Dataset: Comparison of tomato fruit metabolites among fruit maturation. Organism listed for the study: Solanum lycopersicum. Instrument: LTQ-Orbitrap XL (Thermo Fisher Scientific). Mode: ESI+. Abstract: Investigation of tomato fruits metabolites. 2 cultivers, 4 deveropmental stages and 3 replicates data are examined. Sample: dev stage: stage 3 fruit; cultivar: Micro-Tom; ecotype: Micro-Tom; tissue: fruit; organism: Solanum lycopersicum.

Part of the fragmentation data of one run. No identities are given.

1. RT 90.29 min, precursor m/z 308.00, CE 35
mz_values: [265.68, 307.69]
intensity_values: [2, 100]

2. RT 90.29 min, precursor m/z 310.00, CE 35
mz_values: [267.83, 309.68]
intensity_values: [1, 100]

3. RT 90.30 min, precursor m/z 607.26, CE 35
mz_values: [607.01]
intensity_values: [100]

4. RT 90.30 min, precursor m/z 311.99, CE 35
mz_values: [269.62, 311.71]
intensity_values: [2, 100]

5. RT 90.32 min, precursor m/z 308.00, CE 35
mz_values: [265.65, 279.89, 307.67]
intensity_values: [2, 1, 100]

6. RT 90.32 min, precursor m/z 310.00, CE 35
mz_values: [267.65, 309.67]
intensity_values: [2, 100]

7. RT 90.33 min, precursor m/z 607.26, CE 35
mz_values: [607.06]
intensity_values: [100]

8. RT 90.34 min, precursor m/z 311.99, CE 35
mz_values: [269.72, 311.68]
intensity_values: [2, 100]

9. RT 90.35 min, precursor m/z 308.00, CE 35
mz_values: [265.63, 307.68]
intensity_values: [2, 100]

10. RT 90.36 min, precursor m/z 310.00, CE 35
mz_values: [133.10, 245.86, 267.63, 268.75, 281.81, 282.76, 289.36, 291.91, 309.63]
intensity_values: [1, 1, 2, 1, 1, 1, 1, 1, 100]

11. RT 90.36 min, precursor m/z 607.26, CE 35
mz_values: [607.08]
intensity_values: [100]

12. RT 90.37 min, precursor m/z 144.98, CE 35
mz_values: [143.04, 144.61]
intensity_values: [1, 100]
